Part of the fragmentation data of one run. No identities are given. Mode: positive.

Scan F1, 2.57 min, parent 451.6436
97.0294 = 13, 130.0523 = 4, 168.0676 = 4, 196.0608 = 5, 204.0887 = 100, 205.0908 = 12, 242.0656 = 5

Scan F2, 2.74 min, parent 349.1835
123.0472 = 4, 147.1170 = 3, 148.0434 = 3, 160.0385 = 11, 168.0668 = 3, 178.0481 = 12, 190.0496 = 3, 231.1163 = 3, 241.0947 = 5, 267.1056 = 3, 315.0881 = 3, 333.1142 = 3, 347.1448 = 3, 349.1837 = 100

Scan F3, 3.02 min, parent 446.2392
81.0720 = 7, 84.0791 = 8, 102.0923 = 100, 103.0959 = 14, 115.0876 = 5, 123.1170 = 32, 124.1212 = 10, 128.1079 = 16, 145.0500 = 27, 163.0599 = 7, 174.0921 = 5, 281.0831 = 6, 285.1063 = 5, 446.2364 = 61

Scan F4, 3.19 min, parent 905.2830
492.0360 = 2, 503.0668 = 2, 903.2607 = 2, 905.2825 = 100

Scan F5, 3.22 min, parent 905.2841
120.0806 = 4, 383.1382 = 3, 506.1393 = 4, 903.2747 = 33, 905.2852 = 100

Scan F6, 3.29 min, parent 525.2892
255.1315 = 3, 265.1038 = 3, 265.1400 = 4, 279.1205 = 3, 281.1021 = 4, 281.1374 = 4, 283.1252 = 9, 299.1174 = 5, 301.1320 = 6, 317.1351 = 4, 319.1432 = 5, 507.2570 = 4, 523.2523 = 3, 525.2870 = 100

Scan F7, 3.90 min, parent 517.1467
123.0441 = 7, 135.1152 = 6, 193.0852 = 6, 243.0744 = 6, 255.1190 = 6, 271.1120 = 9, 329.1501 = 6, 333.0640 = 58, 351.0732 = 6, 396.1398 = 6, 473.1597 = 13, 501.1176 = 7, 515.2689 = 11, 517.1470 = 100

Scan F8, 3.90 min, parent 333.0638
161.0643 = 12, 221.0940 = 8, 229.1326 = 10, 240.1013 = 9, 241.0801 = 11, 249.0952 = 9, 257.1288 = 64, 258.1321 = 8, 259.0860 = 8, 263.0801 = 8, 277.0886 = 8, 285.1237 = 8, 331.2124 = 12, 333.0623 = 100

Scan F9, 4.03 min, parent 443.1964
142.0864 = 9, 160.0977 = 15, 177.0528 = 9, 223.0640 = 11, 241.0759 = 59, 259.0862 = 90, 260.0912 = 13, 267.1242 = 7, 277.0966 = 100, 278.1002 = 22, 295.1054 = 12, 302.1988 = 19, 315.1328 = 12, 443.1944 = 17

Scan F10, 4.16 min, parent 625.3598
468.2502 = 5, 477.9902 = 5, 540.0078 = 12, 558.0170 = 4, 622.0283 = 100, 623.0320 = 24

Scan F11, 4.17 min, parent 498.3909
114.0906 = 13, 123.0454 = 9, 133.0661 = 9, 149.0992 = 6, 180.0639 = 6, 195.0983 = 6, 199.1799 = 17, 281.0936 = 6, 295.1459 = 6, 324.0980 = 6, 332.1001 = 6, 439.3531 = 9, 496.3285 = 7, 498.3883 = 100

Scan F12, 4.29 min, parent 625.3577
477.9906 = 5, 540.0068 = 13, 558.0194 = 4, 622.0291 = 100, 623.0316 = 25

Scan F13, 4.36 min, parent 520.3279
124.0811 = 6, 127.0750 = 4, 169.0879 = 4, 177.0556 = 4, 203.1032 = 5, 206.1202 = 6, 269.1146 = 4, 277.0934 = 5, 384.2501 = 6, 402.2642 = 5, 420.2716 = 7, 517.2539 = 5, 518.2964 = 4, 520.3264 = 100

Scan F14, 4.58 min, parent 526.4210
86.0955 = 4, 114.0936 = 6, 140.1438 = 7, 179.0712 = 2, 199.1816 = 12, 200.1866 = 2, 216.2068 = 6, 315.0530 = 5, 331.0823 = 41, 332.0877 = 7, 467.3840 = 6, 468.3845 = 4, 524.4079 = 3, 526.4214 = 100

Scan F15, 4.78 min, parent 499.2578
123.0440 = 9, 179.1076 = 9, 181.0844 = 14, 185.1321 = 7, 193.0863 = 7, 211.0967 = 7, 269.1059 = 32, 270.1086 = 10, 287.1177 = 68, 288.1176 = 7, 305.1265 = 100, 306.1294 = 10, 386.2739 = 9, 499.2567 = 23

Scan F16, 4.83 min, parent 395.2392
147.0810 = 6, 163.0728 = 9, 181.0446 = 5, 181.0838 = 7, 209.0841 = 7, 213.0951 = 7, 237.1161 = 9, 283.1207 = 5, 293.1753 = 5, 359.1985 = 6, 393.2258 = 12, 395.2415 = 100

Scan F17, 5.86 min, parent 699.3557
137.0577 = 3, 165.0562 = 3, 209.0797 = 5, 211.0951 = 3, 221.1183 = 4, 251.1271 = 3, 255.1181 = 4, 295.1226 = 4, 331.1783 = 3, 537.3003 = 6, 538.3089 = 7, 697.3535 = 3, 697.4444 = 3, 699.3580 = 100

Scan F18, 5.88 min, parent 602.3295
122.0583 = 8, 138.0555 = 7, 152.0705 = 18, 188.0926 = 23, 191.1104 = 6, 206.1034 = 7, 237.1119 = 8, 281.1368 = 9, 299.2589 = 100, 300.2643 = 16, 500.2789 = 13, 518.2875 = 18, 519.2884 = 8, 599.2788 = 8

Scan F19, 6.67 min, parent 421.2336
109.1046 = 8, 120.9669 = 8, 146.9832 = 77, 147.9853 = 11, 177.0896 = 8, 203.0450 = 7, 221.0563 = 37, 237.1066 = 7, 249.1073 = 8, 321.1435 = 73, 341.2643 = 6, 419.1837 = 81, 419.2935 = 9, 421.2319 = 100

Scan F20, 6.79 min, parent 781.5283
99.0453 = 2, 123.0413 = 4, 179.0719 = 2, 195.0991 = 3, 323.1472 = 2, 339.1627 = 2, 377.1864 = 2, 421.2380 = 2, 437.1808 = 2, 459.2234 = 2, 781.5291 = 100

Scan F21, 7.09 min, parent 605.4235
137.0587 = 7, 181.0850 = 5, 191.0691 = 3, 197.0768 = 6, 211.0971 = 3, 271.1159 = 4, 321.1265 = 3, 321.2364 = 5, 323.1470 = 3, 341.1699 = 3, 355.2211 = 4, 373.2279 = 4, 563.8477 = 4, 605.4233 = 100

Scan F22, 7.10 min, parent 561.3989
95.0875 = 2, 137.0585 = 3, 181.0887 = 3, 191.1788 = 2, 221.1151 = 2, 223.0939 = 3, 237.1048 = 2, 255.1139 = 2, 267.1180 = 2, 412.3227 = 2, 561.3990 = 100

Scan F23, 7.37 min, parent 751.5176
123.0444 = 3, 153.0919 = 2, 255.1280 = 2, 277.1005 = 2, 329.1504 = 2, 407.2083 = 2, 476.9521 = 2, 751.5154 = 100

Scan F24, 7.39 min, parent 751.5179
123.0426 = 3, 139.0816 = 2, 207.0959 = 3, 237.1063 = 2, 295.1577 = 4, 385.1783 = 2, 751.5172 = 100

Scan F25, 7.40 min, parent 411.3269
110.1048 = 9, 111.0805 = 8, 119.0867 = 10, 137.0960 = 7, 163.0746 = 8, 179.0697 = 7, 189.1698 = 8, 203.1446 = 30, 209.0784 = 6, 217.1575 = 17, 223.0902 = 7, 237.1085 = 7, 239.0844 = 7, 411.3251 = 100

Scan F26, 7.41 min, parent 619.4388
290.9280 = 3, 331.9516 = 3, 351.9626 = 7, 353.9535 = 3, 393.9717 = 13, 413.9774 = 7, 415.9756 = 7, 455.9907 = 13, 475.9948 = 13, 477.9909 = 22, 540.0045 = 54, 541.0021 = 4, 558.0178 = 17, 619.4391 = 100

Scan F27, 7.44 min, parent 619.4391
331.9527 = 8, 351.9605 = 10, 393.9709 = 16, 395.9751 = 4, 413.9793 = 8, 415.9724 = 11, 455.9902 = 10, 457.9823 = 4, 475.9963 = 16, 477.9898 = 23, 540.0073 = 56, 541.0149 = 6, 558.0174 = 20, 619.4406 = 100

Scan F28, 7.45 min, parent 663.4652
137.0585 = 4, 323.1447 = 4, 325.1587 = 4, 363.1826 = 4, 660.3953 = 4, 660.4352 = 4, 661.4350 = 4, 663.4658 = 100

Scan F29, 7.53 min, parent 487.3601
121.0612 = 6, 123.0423 = 8, 123.0792 = 4, 139.0796 = 6, 179.1069 = 5, 193.0862 = 3, 195.0992 = 4, 197.0749 = 5, 221.1168 = 5, 237.1098 = 4, 295.1569 = 4, 487.3604 = 100

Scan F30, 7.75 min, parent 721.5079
123.0399 = 8, 137.0580 = 10, 209.0827 = 6, 237.1075 = 14, 251.1231 = 5, 255.1201 = 8, 309.1607 = 5, 327.1448 = 7, 328.1513 = 6, 351.1791 = 6, 371.1832 = 6, 382.1847 = 6, 719.3886 = 6, 721.5099 = 100

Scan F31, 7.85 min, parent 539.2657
163.0721 = 2, 181.0801 = 3, 195.0995 = 2, 237.1085 = 6, 251.1290 = 4, 295.1526 = 3, 353.1951 = 2, 441.3354 = 2, 480.2502 = 7, 495.2693 = 2, 510.2392 = 2, 537.2182 = 2, 537.2719 = 3, 539.2648 = 100

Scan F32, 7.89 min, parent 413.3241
121.0648 = 4, 123.0424 = 12, 127.0768 = 4, 135.0850 = 4, 181.0883 = 5, 195.0988 = 3, 209.0809 = 11, 221.1155 = 3, 223.0966 = 14, 283.1099 = 3, 313.2079 = 6, 331.2138 = 6, 413.3233 = 100

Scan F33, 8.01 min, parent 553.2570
123.0440 = 8, 179.0696 = 5, 181.0853 = 7, 193.0859 = 8, 195.1042 = 5, 197.0766 = 7, 209.0835 = 7, 237.1037 = 8, 253.1062 = 5, 335.1481 = 4, 419.2009 = 4, 423.1908 = 4, 551.2662 = 18, 553.2562 = 100

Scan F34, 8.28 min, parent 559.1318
123.0406 = 9, 137.0585 = 13, 177.0892 = 9, 179.0711 = 9, 181.0830 = 14, 195.1027 = 7, 197.0799 = 10, 255.1234 = 10, 295.1521 = 9, 301.2140 = 8, 309.1653 = 9, 353.1944 = 7, 557.4115 = 7, 559.1273 = 100

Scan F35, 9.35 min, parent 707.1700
123.0435 = 8, 181.0848 = 4, 195.0974 = 5, 197.0807 = 4, 211.0933 = 3, 237.1093 = 6, 255.1187 = 5, 309.1322 = 3, 311.1497 = 3, 329.1556 = 4, 355.0715 = 3, 369.1925 = 3, 705.3731 = 4, 707.1671 = 100

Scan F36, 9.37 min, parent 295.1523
90.9773 = 8, 123.0426 = 27, 137.0591 = 9, 179.0680 = 89, 181.0906 = 7, 195.0986 = 24, 207.0969 = 6, 223.0947 = 8, 235.0930 = 16, 235.1310 = 16, 237.1099 = 100, 238.1147 = 10, 293.1297 = 6, 295.1531 = 28

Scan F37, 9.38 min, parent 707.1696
123.0438 = 14, 137.0591 = 10, 181.0844 = 9, 193.0842 = 7, 197.0816 = 7, 223.0989 = 6, 253.1053 = 7, 267.1209 = 5, 293.1425 = 5, 309.1685 = 7, 311.1472 = 5, 329.1561 = 7, 369.1931 = 7, 707.1688 = 100

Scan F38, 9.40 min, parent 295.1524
90.9778 = 12, 123.0430 = 8, 137.0597 = 7, 179.0687 = 100, 180.0725 = 6, 181.0872 = 9, 195.0978 = 23, 235.0941 = 16, 235.1277 = 14, 237.1108 = 79, 238.1137 = 12, 239.1154 = 6, 293.1370 = 11, 295.1549 = 24

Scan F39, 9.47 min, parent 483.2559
123.0427 = 57, 137.0579 = 33, 179.0694 = 36, 179.1041 = 18, 181.0841 = 38, 183.0620 = 17, 193.0840 = 32, 195.0999 = 37, 223.0958 = 21, 237.1112 = 100, 251.1226 = 25, 253.1403 = 17, 295.1532 = 46, 351.1732 = 26

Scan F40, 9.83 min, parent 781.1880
123.0424 = 11, 137.0587 = 7, 181.0830 = 9, 197.0775 = 8, 216.9239 = 7, 223.0914 = 6, 237.1087 = 6, 251.1298 = 7, 255.1195 = 8, 295.1540 = 8, 369.1883 = 9, 439.2257 = 6, 779.4083 = 10, 781.1871 = 100

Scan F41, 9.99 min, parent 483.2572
123.0429 = 72, 137.0603 = 32, 179.0676 = 49, 181.0848 = 52, 193.0860 = 29, 195.1010 = 41, 197.0789 = 31, 223.0947 = 33, 237.1110 = 100, 251.1269 = 33, 293.1720 = 32, 295.1520 = 68, 481.2704 = 28, 483.2563 = 36

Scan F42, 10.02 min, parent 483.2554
123.0425 = 86, 137.0585 = 29, 177.0916 = 33, 181.0840 = 67, 193.0835 = 25, 195.0987 = 40, 209.0788 = 31, 209.1156 = 30, 235.1304 = 36, 237.1097 = 100, 251.1273 = 42, 295.1529 = 56, 351.1780 = 35, 483.2541 = 39

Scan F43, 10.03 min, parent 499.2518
123.0425 = 79, 137.0581 = 55, 179.0683 = 39, 181.0849 = 94, 195.1005 = 67, 197.0793 = 46, 211.0924 = 33, 235.1319 = 33, 237.1113 = 100, 251.1259 = 49, 255.1212 = 32, 295.1520 = 53, 309.1686 = 43, 499.2482 = 37

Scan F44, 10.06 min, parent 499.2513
121.0639 = 28, 123.0424 = 90, 137.0578 = 53, 179.0685 = 38, 181.0837 = 37, 193.0843 = 42, 195.0995 = 59, 197.0786 = 37, 209.0788 = 30, 223.0948 = 37, 237.1106 = 100, 251.1253 = 38, 295.1539 = 59, 309.1695 = 30

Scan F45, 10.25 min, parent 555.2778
123.0435 = 100, 179.0675 = 31, 181.0842 = 53, 193.0850 = 30, 195.1032 = 47, 209.0794 = 29, 235.1298 = 31, 237.1097 = 71, 251.1269 = 53, 253.1059 = 27, 267.1227 = 27, 295.1525 = 56, 311.1473 = 45, 553.2695 = 35

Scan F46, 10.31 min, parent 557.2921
123.0429 = 100, 137.0597 = 37, 158.9653 = 34, 181.0836 = 74, 195.0996 = 66, 197.0794 = 39, 209.0802 = 38, 223.0948 = 33, 237.1106 = 72, 251.1265 = 45, 255.1215 = 35, 295.1492 = 61, 311.1476 = 32, 555.3011 = 33

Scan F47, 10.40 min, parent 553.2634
121.0630 = 27, 123.0417 = 60, 137.0589 = 26, 181.0859 = 59, 195.1010 = 42, 209.0796 = 35, 223.0937 = 27, 235.1310 = 32, 237.1110 = 51, 251.1284 = 34, 293.1378 = 29, 295.1520 = 70, 550.6313 = 100, 551.6339 = 50

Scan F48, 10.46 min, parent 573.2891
123.0427 = 100, 137.0580 = 43, 165.0519 = 28, 179.0708 = 27, 181.0850 = 49, 193.0838 = 30, 195.0979 = 25, 197.0775 = 42, 237.1105 = 84, 295.1516 = 33, 311.1497 = 38, 323.1479 = 27, 571.3063 = 39, 573.2909 = 25

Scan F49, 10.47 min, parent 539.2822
123.0428 = 90, 137.0599 = 27, 181.0844 = 49, 193.0839 = 28, 195.0993 = 51, 197.0795 = 27, 209.0792 = 53, 237.1102 = 100, 251.1256 = 40, 293.1411 = 29, 295.1524 = 83, 353.1924 = 30, 537.2586 = 32, 539.2856 = 33

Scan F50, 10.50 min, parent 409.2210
123.0434 = 21, 179.0685 = 65, 179.1050 = 33, 195.1000 = 21, 221.1180 = 17, 223.0921 = 34, 237.1111 = 100, 238.1132 = 17, 277.1408 = 28, 349.1973 = 18, 351.1758 = 36, 407.2004 = 22, 407.2439 = 18, 409.2174 = 53

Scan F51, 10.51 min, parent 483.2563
123.0428 = 57, 137.0584 = 32, 179.0689 = 38, 193.0856 = 27, 195.0997 = 42, 223.0947 = 32, 235.1311 = 31, 237.1104 = 100, 251.1245 = 26, 295.1516 = 67, 351.1763 = 28, 353.1945 = 38, 481.2723 = 28, 483.2558 = 31

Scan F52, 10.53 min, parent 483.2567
123.0427 = 92, 137.0572 = 34, 179.0672 = 49, 181.0846 = 58, 193.0840 = 42, 195.1001 = 59, 223.0954 = 48, 235.1320 = 32, 237.1109 = 100, 251.1261 = 36, 295.1529 = 77, 351.1817 = 29, 481.2366 = 30, 483.2562 = 39

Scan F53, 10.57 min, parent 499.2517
123.0428 = 78, 137.0579 = 39, 179.0688 = 41, 181.0836 = 77, 195.0995 = 76, 197.0789 = 31, 209.0798 = 31, 223.0960 = 38, 237.1102 = 100, 251.1262 = 48, 255.1214 = 47, 295.1503 = 58, 311.1454 = 29, 497.2685 = 32

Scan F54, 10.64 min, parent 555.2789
123.0424 = 80, 137.0587 = 32, 179.0676 = 33, 181.0841 = 74, 193.0841 = 41, 195.0991 = 47, 197.0790 = 33, 209.0802 = 33, 235.1324 = 33, 237.1103 = 100, 251.1251 = 39, 295.1527 = 58, 311.1478 = 43, 555.2817 = 34

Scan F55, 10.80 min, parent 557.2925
123.0430 = 47, 137.0578 = 32, 181.0840 = 64, 195.1017 = 53, 197.0795 = 44, 209.0807 = 34, 237.1101 = 100, 251.1276 = 28, 255.1214 = 35, 283.1178 = 26, 295.1516 = 38, 311.1488 = 37, 369.1859 = 26, 555.3015 = 36

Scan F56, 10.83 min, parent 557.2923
123.0426 = 100, 137.0585 = 39, 179.0689 = 44, 181.0838 = 72, 193.0841 = 48, 195.1005 = 70, 197.0811 = 54, 223.0940 = 40, 237.1109 = 84, 251.1261 = 62, 295.1521 = 67, 311.1469 = 65, 555.3041 = 33, 557.2930 = 34

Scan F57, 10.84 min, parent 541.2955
123.0425 = 89, 179.0692 = 32, 181.0847 = 68, 193.0840 = 27, 195.1000 = 54, 209.0786 = 58, 235.1312 = 35, 237.1105 = 99, 251.1287 = 49, 253.1424 = 32, 295.1528 = 100, 539.2835 = 38, 539.3226 = 31, 541.2956 = 26

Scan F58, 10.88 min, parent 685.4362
123.0422 = 3, 137.0583 = 3, 195.1006 = 3, 197.0795 = 3, 209.0795 = 2, 216.9228 = 2, 221.1167 = 2, 237.1105 = 3, 255.1222 = 2, 295.1530 = 2, 329.1582 = 2, 341.1559 = 2, 369.1908 = 2, 685.4363 = 100

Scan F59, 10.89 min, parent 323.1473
123.0431 = 15, 177.0890 = 16, 179.0694 = 18, 193.0842 = 21, 209.0798 = 27, 235.1336 = 30, 237.1102 = 37, 263.1626 = 36, 265.1044 = 45, 267.1203 = 29, 321.1328 = 22, 321.1690 = 13, 321.2069 = 21, 323.1465 = 100

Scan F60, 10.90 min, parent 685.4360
123.0420 = 4, 181.0833 = 2, 197.0786 = 2, 209.0793 = 2, 226.9534 = 2, 237.1109 = 2, 251.1275 = 2, 255.1227 = 2, 295.1530 = 2, 311.1458 = 2, 329.1599 = 2, 369.1897 = 2, 385.1831 = 1, 685.4366 = 100

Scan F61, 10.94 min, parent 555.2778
123.0427 = 53, 158.9650 = 39, 181.0846 = 51, 195.0999 = 54, 197.0788 = 36, 209.0807 = 34, 226.9523 = 29, 237.1090 = 100, 251.1237 = 28, 293.1383 = 35, 295.1530 = 59, 309.1297 = 29, 311.1490 = 32, 553.2985 = 28

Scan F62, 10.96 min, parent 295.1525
90.9775 = 18, 123.0441 = 23, 137.0583 = 4, 179.0685 = 99, 180.0730 = 7, 181.0841 = 5, 195.0991 = 21, 235.0954 = 20, 235.1310 = 12, 237.1098 = 100, 238.1154 = 10, 293.1344 = 7, 293.1706 = 8, 295.1507 = 16

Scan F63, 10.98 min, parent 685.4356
123.0422 = 2, 137.0579 = 1, 181.0858 = 1, 193.0849 = 1, 195.1027 = 1, 197.0791 = 1, 237.1103 = 2, 255.1220 = 1, 295.1530 = 1, 311.1487 = 1, 323.1486 = 1, 369.1886 = 1, 381.1909 = 1, 685.4350 = 100

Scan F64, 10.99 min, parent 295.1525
90.9781 = 16, 123.0423 = 16, 179.0687 = 97, 180.0691 = 8, 195.0988 = 15, 207.1019 = 5, 221.1135 = 6, 235.0945 = 21, 235.1299 = 10, 237.1097 = 100, 238.1152 = 14, 293.1379 = 12, 293.1740 = 9, 295.1519 = 29

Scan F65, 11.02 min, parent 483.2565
123.0426 = 69, 137.0578 = 19, 179.0691 = 32, 181.0841 = 46, 193.0842 = 23, 195.0991 = 36, 223.0962 = 30, 235.1319 = 28, 237.1106 = 100, 251.1249 = 21, 295.1528 = 45, 353.1941 = 18, 481.2452 = 32, 483.2567 = 30

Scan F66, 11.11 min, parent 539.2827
123.0430 = 71, 179.0694 = 47, 181.0840 = 59, 193.0853 = 31, 195.0996 = 63, 209.0784 = 46, 235.1296 = 35, 237.1106 = 100, 277.1441 = 32, 295.1526 = 60, 309.1700 = 29, 351.1774 = 31, 353.1943 = 32, 537.2983 = 30

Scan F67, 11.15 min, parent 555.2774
123.0430 = 89, 137.0580 = 54, 163.0736 = 36, 179.0693 = 37, 181.0845 = 67, 193.0845 = 53, 195.1011 = 56, 197.0810 = 51, 209.0813 = 44, 226.9534 = 34, 237.1100 = 100, 251.1257 = 36, 295.1528 = 67, 311.1451 = 37

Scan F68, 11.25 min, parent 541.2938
123.0430 = 49, 137.0586 = 27, 181.0860 = 42, 195.1010 = 31, 209.0781 = 30, 235.1317 = 32, 237.1113 = 55, 251.1267 = 35, 282.2806 = 100, 283.2841 = 88, 295.1529 = 47, 300.3083 = 26, 539.2894 = 24, 541.2964 = 28

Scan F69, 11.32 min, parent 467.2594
123.0435 = 41, 177.0876 = 23, 179.0680 = 23, 181.0839 = 40, 195.0997 = 44, 209.0794 = 34, 221.1149 = 32, 223.0929 = 28, 235.1319 = 26, 237.1106 = 100, 293.1365 = 27, 295.1521 = 53, 465.2451 = 60, 467.2548 = 49

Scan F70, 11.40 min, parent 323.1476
123.0436 = 17, 177.0855 = 15, 179.0687 = 18, 193.0822 = 15, 209.0804 = 17, 235.1330 = 50, 237.1112 = 32, 263.1637 = 17, 265.1068 = 75, 267.1217 = 29, 321.1307 = 15, 321.1637 = 14, 321.2054 = 13, 323.1455 = 100

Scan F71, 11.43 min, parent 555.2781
123.0426 = 100, 137.0591 = 41, 181.0854 = 53, 193.0851 = 48, 195.1010 = 58, 197.0793 = 43, 209.0801 = 41, 235.1327 = 44, 237.1105 = 76, 251.1247 = 38, 295.1535 = 71, 311.1457 = 41, 553.2946 = 33, 555.2858 = 38

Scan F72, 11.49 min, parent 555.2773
123.0429 = 78, 137.0575 = 38, 179.0698 = 35, 181.0839 = 61, 193.0820 = 34, 195.0998 = 39, 197.0805 = 30, 221.1140 = 30, 223.0968 = 30, 235.1321 = 31, 237.1107 = 100, 251.1256 = 41, 295.1530 = 44, 311.1443 = 40

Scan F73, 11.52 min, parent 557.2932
123.0425 = 100, 137.0589 = 33, 158.9646 = 28, 181.0846 = 48, 193.0843 = 36, 195.0998 = 58, 197.0809 = 39, 209.0785 = 30, 223.0961 = 30, 226.9513 = 37, 235.1324 = 34, 237.1108 = 73, 295.1516 = 57, 311.1494 = 34

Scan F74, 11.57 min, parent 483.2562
123.0426 = 75, 177.0905 = 23, 179.0693 = 29, 181.0846 = 46, 193.0833 = 29, 195.1007 = 41, 223.0961 = 35, 235.1314 = 32, 237.1113 = 100, 293.1412 = 27, 295.1526 = 61, 353.1938 = 28, 481.2808 = 22, 483.2568 = 30

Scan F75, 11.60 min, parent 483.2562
123.0428 = 59, 137.0582 = 24, 179.0688 = 31, 181.0842 = 44, 193.0841 = 27, 195.0999 = 52, 209.0798 = 27, 223.0951 = 36, 235.1315 = 21, 237.1097 = 100, 251.1274 = 22, 295.1521 = 43, 481.2418 = 24, 483.2520 = 23

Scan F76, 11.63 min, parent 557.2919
123.0422 = 87, 137.0584 = 57, 181.0846 = 94, 193.0851 = 40, 195.1009 = 59, 197.0803 = 61, 223.0962 = 54, 235.1298 = 41, 237.1117 = 100, 251.1245 = 51, 295.1521 = 76, 311.1459 = 50, 555.2764 = 42, 557.2889 = 58

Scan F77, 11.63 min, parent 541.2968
123.0422 = 75, 179.0683 = 46, 181.0845 = 78, 193.0838 = 39, 195.1001 = 69, 197.0794 = 39, 209.0785 = 37, 223.0955 = 33, 237.1100 = 100, 251.1270 = 42, 267.1215 = 39, 293.1375 = 35, 295.1538 = 59, 541.2995 = 49

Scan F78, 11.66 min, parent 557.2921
123.0423 = 93, 137.0596 = 57, 158.9647 = 35, 179.0693 = 41, 181.0848 = 93, 195.1000 = 73, 197.0805 = 47, 223.0938 = 35, 226.9534 = 37, 237.1109 = 100, 251.1260 = 44, 295.1534 = 84, 311.1481 = 44, 557.2902 = 50

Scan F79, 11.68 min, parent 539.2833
123.0425 = 100, 179.0692 = 31, 181.0839 = 71, 193.0844 = 40, 195.0991 = 54, 209.0804 = 41, 235.1307 = 37, 237.1115 = 86, 282.2807 = 45, 295.1531 = 73, 351.1817 = 40, 353.1969 = 37, 537.2625 = 54, 539.2769 = 33

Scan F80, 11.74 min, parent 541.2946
123.0437 = 86, 137.0586 = 35, 179.0694 = 34, 181.0850 = 100, 193.0829 = 35, 195.0980 = 43, 209.0794 = 40, 235.1290 = 37, 237.1102 = 96, 251.1274 = 37, 295.1536 = 69, 353.1912 = 39, 539.2799 = 48, 541.2965 = 42

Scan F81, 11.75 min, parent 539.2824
123.0422 = 71, 137.0572 = 40, 177.0905 = 34, 181.0854 = 64, 193.0842 = 36, 195.0993 = 48, 235.1335 = 50, 237.1099 = 100, 251.1270 = 49, 282.2821 = 71, 295.1520 = 66, 351.1777 = 34, 537.2650 = 51, 539.2858 = 41

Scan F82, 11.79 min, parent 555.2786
123.0435 = 51, 137.0570 = 25, 179.0683 = 28, 181.0849 = 79, 193.0845 = 26, 195.1012 = 53, 197.0788 = 35, 235.1313 = 35, 237.1106 = 100, 251.1263 = 35, 295.1517 = 32, 309.1668 = 30, 311.1483 = 33, 555.2868 = 32

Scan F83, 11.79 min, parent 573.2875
123.0426 = 100, 137.0588 = 41, 179.0694 = 33, 181.0838 = 52, 183.0639 = 30, 195.1006 = 66, 209.0793 = 35, 223.0957 = 38, 237.1101 = 59, 253.1416 = 29, 255.1203 = 44, 267.1232 = 31, 295.1515 = 40, 311.1475 = 42

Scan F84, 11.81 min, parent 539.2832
123.0430 = 100, 137.0580 = 38, 179.0685 = 35, 181.0851 = 60, 193.0840 = 50, 195.0988 = 44, 209.0790 = 48, 223.0937 = 46, 235.1318 = 35, 237.1120 = 86, 251.1265 = 41, 282.2820 = 40, 295.1520 = 53, 539.2822 = 42

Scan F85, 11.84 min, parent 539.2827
123.0422 = 71, 179.0685 = 44, 181.0836 = 64, 193.0842 = 34, 195.0985 = 35, 209.0793 = 38, 235.1318 = 29, 237.1103 = 100, 251.1260 = 35, 282.2790 = 31, 293.1378 = 29, 295.1518 = 71, 351.1776 = 32, 539.2838 = 36

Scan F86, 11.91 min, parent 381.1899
121.0629 = 25, 123.0418 = 51, 179.0696 = 33, 193.0832 = 51, 195.0994 = 51, 209.0790 = 100, 223.0966 = 48, 237.1111 = 89, 265.1049 = 23, 295.1503 = 29, 323.1452 = 24, 379.1733 = 37, 379.2119 = 24, 381.1884 = 74

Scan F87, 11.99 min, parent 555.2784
123.0426 = 51, 137.0578 = 38, 179.0690 = 43, 181.0840 = 52, 193.0847 = 26, 195.1007 = 37, 209.0772 = 28, 235.1323 = 30, 237.1108 = 100, 251.1270 = 28, 253.1431 = 27, 295.1534 = 45, 311.1447 = 33, 555.2788 = 28

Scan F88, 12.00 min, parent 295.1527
90.9775 = 21, 123.0423 = 18, 158.9643 = 7, 179.0689 = 100, 180.0722 = 9, 195.1001 = 23, 221.1137 = 6, 235.0956 = 27, 235.1304 = 7, 237.1096 = 90, 238.1146 = 8, 293.1354 = 7, 293.1709 = 9, 295.1507 = 24

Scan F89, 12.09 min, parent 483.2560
123.0421 = 79, 137.0589 = 28, 177.0907 = 33, 179.0678 = 49, 179.1034 = 26, 181.0843 = 44, 195.0993 = 50, 223.0945 = 41, 235.1327 = 25, 237.1109 = 100, 251.1268 = 29, 295.1529 = 63, 481.2614 = 46, 483.2575 = 52

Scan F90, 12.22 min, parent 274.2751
88.0758 = 4, 102.0923 = 6, 106.0858 = 7, 172.9926 = 4, 208.8885 = 4, 210.9192 = 3, 254.2427 = 6, 256.2661 = 13, 274.2737 = 100

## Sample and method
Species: Rhinoceros unicornis
MS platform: maXis
Study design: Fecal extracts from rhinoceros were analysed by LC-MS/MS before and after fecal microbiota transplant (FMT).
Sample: method: maXis C18 UHPLC positive; material: feces; extract: methanol
Data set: SD Zoo - Rhino FMT - Maxis
